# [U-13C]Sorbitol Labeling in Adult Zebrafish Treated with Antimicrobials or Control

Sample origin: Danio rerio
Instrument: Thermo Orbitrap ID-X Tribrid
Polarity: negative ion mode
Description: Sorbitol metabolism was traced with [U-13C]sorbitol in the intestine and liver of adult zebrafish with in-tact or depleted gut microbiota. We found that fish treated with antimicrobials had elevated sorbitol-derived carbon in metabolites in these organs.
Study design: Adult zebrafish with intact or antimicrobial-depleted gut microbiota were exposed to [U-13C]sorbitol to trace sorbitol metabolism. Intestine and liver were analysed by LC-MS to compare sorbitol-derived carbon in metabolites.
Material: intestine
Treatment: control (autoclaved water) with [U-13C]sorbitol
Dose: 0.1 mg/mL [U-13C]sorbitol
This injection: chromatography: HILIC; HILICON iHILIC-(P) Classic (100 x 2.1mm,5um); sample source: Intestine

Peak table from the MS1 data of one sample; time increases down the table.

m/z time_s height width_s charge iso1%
538.351 90 3.1e4 3 1 31
336.148 90 2.9e4 2 - -
547.294 90 2.8e4 3 1 24
231.135 90 2.8e4 4 - -
342.240 90 2.7e4 2 - -
506.325 90 2.5e4 3 1 45
568.268 90 2.5e4 3 - -
302.172 90 2.5e4 3 - -
333.112 90 2.4e4 3 - -
608.393 90 2.4e4 3 - -
371.230 90 2.3e4 3 - -
215.165 90 2.3e4 3 - -
305.171 90 2.1e4 3 - -
203.128 90 2.1e4 4 - -
431.251 90 2.0e4 3 - -
332.117 90 2.0e4 3 - -
334.177 90 1.9e4 3 - -
552.330 90 1.9e4 3 1 37
344.219 90 1.9e4 4 - -
303.138 90 1.9e4 1 - -
606.378 90 1.8e4 3 - -
458.222 90 1.7e4 3 - -
395.256 90 1.7e4 3 - -
173.422 90 1.6e4 3 - -
211.097 90 1.6e4 4 - -
318.167 90 1.6e4 3 - -
391.199 90 1.6e4 3 - -
500.278 90 1.6e4 3 - -
397.187 90 1.6e4 3 - -
169.098 90 1.6e4 8 - -
348.193 90 1.5e4 3 - -
421.272 90 1.5e4 5 - -
231.123 90 1.5e4 3 - -
264.091 90 1.5e4 3 - -
348.177 90 1.5e4 3 - -
540.331 90 1.4e4 3 - -
483.116 90 1.4e4 3 - -
360.178 90 1.4e4 4 - -
255.160 90 1.4e4 4 - -
155.108 90 1.4e4 3 - -
346.198 90 1.3e4 3 - -
566.383 90 1.2e4 3 - -
228.160 90 1.2e4 2 - -
257.175 90 1.2e4 4 - -
405.214 90 1.2e4 3 - -
362.128 90 1.2e4 3 - -
213.113 90 1.2e4 4 - -
281.175 90 1.1e4 4 - -
390.195 90 1.1e4 4 - -
350.164 90 1.1e4 3 - -
187.108 90 1.1e4 4 - -
245.139 90 1.1e4 5 - -
132.827 90 1.1e4 3 - -
417.235 90 1.1e4 4 - -
248.080 90 1.1e4 3 - -
295.191 90 1.0e4 7 - -
392.211 90 1.0e4 3 - -
414.235 90 1.0e4 3 - -
340.224 90 1.0e4 3 - -
400.181 90 9.8e3 1 - -
404.174 90 9.7e3 3 - -
194.082 90 9.6e3 2 - -
435.225 90 9.5e3 3 - -
502.292 90 9.3e3 3 - -
346.181 90 9.1e3 4 - -
247.118 90 9.1e3 6 - -
340.188 90 9.0e3 3 - -
318.138 90 8.8e3 3 - -
392.185 90 8.6e3 3 - -
484.237 90 8.6e3 2 - -
374.211 90 8.5e3 3 - -
376.224 90 8.3e3 3 - -
597.304 90 8.2e3 3 - -
420.198 90 8.1e3 2 - -
259.064 90 7.8e3 3 - -
271.154 90 6.6e3 5 - -
406.199 90 6.6e3 5 - -
465.235 90 5.9e3 4 - -
345.192 90 5.8e3 4 - -
613.302 90 5.7e3 3 - -
316.122 90 5.6e3 3 - -
133.076 90 5.4e3 2 - -
229.156 90 1.2e5 3 1 10
476.278 90 9.8e4 3 1 27
524.278 90 8.8e4 3 1 30
145.087 90 7.2e4 4 - -
300.193 90 7.0e4 3 1 14
330.138 90 6.5e4 3 1 18
263.140 90 5.8e4 3 - -
261.127 90 5.6e4 3 1 14
329.190 90 4.7e4 3 - -
330.203 90 4.4e4 3 1 23
242.049 90 4.3e4 3 - -
360.148 90 3.7e4 3 1 15
163.076 90 3.4e4 3 - -
169.087 90 3.4e4 3 - -
291.156 90 3.1e4 3 - -
290.106 90 3.1e4 3 - -
272.161 90 2.9e4 3 - -
391.162 90 2.9e4 3 1 35
568.362 90 2.9e4 3 - -
332.182 90 2.8e4 3 - -
286.177 90 2.8e4 3 - -
311.140 90 2.8e4 3 - -
316.187 90 2.7e4 4 - -
288.156 90 2.7e4 3 - -
185.082 90 2.7e4 4 - -
115.076 90 2.5e4 3 - -
387.225 90 2.4e4 3 - -
401.240 90 2.4e4 4 - -
234.080 90 2.3e4 4 - -
494.325 90 2.2e4 3 - -
316.166 90 2.2e4 3 - -
201.149 90 2.1e4 2 - -
262.075 90 2.0e4 3 - -
450.299 90 1.9e4 3 - -
332.165 90 1.8e4 3 - -
266.588 90 1.8e4 3 2 56
545.315 90 1.7e4 2 1 48
496.268 90 1.7e4 3 - -
215.128 90 1.7e4 3 - -
378.159 90 1.6e4 3 - -
458.262 90 1.6e4 3 - -
217.108 90 1.6e4 4 - -
343.198 90 1.6e4 3 - -
173.424 90 1.5e4 3 - -
619.289 90 1.5e4 3 - -
101.061 90 1.5e4 5 - -
295.112 90 1.5e4 3 - -
238.075 90 1.4e4 3 - -
348.160 90 1.4e4 3 - -
328.224 90 1.4e4 9 - -
571.289 90 1.4e4 3 - -
214.144 90 1.3e4 3 - -
643.289 90 1.3e4 3 - -
429.235 90 1.3e4 2 - -
378.203 90 1.2e4 4 - -
372.214 90 1.2e4 3 - -
163.040 90 1.2e4 4 - -
334.133 90 1.1e4 2 - -
259.129 90 1.1e4 4 - -
545.279 90 1.1e4 3 - -
132.825 90 1.1e4 3 - -
261.134 90 1.1e4 3 - -
570.378 90 1.0e4 3 - -
202.090 90 9.7e3 3 - -
389.204 90 9.7e3 2 - -
421.210 90 9.4e3 3 - -
360.196 90 9.2e3 3 - -
222.080 90 9.0e3 3 - -
468.282 90 8.9e3 3 - -
431.231 90 8.7e3 3 - -
292.122 90 8.5e3 2 - -
380.230 90 8.3e3 3 - -
178.051 90 8.2e3 2 - -
197.082 90 8.0e3 4 - -
225.113 90 7.9e3 3 - -
570.347 90 7.2e3 2 - -
245.103 90 6.4e3 3 - -
395.124 90 6.1e3 3 - -
564.367 90 4.9e3 3 - -
189.113 90 4.3e4 4 - -
199.097 90 3.1e4 3 - -
172.098 90 2.9e4 4 - -
504.310 90 2.3e4 3 - -
293.151 90 2.2e4 4 - -
364.188 90 2.0e4 4 - -
265.119 90 2.0e4 4 - -
273.145 90 1.7e4 3 - -
330.167 90 1.7e4 3 - -
188.075 90 1.4e4 3 - -
159.066 90 1.4e4 21 - -
328.122 90 1.3e4 3 - -
149.061 90 1.1e4 3 - -
199.061 90 1.1e4 8 - -
321.094 90 9.0e3 4 - -
566.346 90 8.1e3 2 - -
350.173 90 7.8e3 3 - -
403.219 90 7.3e3 3 - -
326.208 90 7.0e3 2 - -
87.045 90 6.3e3 5 - -
201.076 90 6.1e3 4 - -
412.180 90 5.2e3 4 - -
247.112 91 2.8e4 4 - -
182.046 91 2.3e4 9 - -
155.071 91 2.2e4 4 - -
203.092 91 1.4e4 5 - -
460.283 91 1.3e4 3 - -
318.149 91 8.8e3 4 - -
193.087 91 8.5e3 5 - -
327.135 91 8.2e3 3 - -
346.162 91 7.4e3 2 - -
258.145 91 7.4e3 3 - -
405.198 91 5.9e3 2 - -
143.071 91 7.3e4 5 - -
173.082 91 5.5e4 6 - -
251.103 91 8.0e3 3 - -
358.199 91 7.2e3 2 - -
373.209 91 5.7e3 4 - -
233.103 91 4.8e3 3 - -
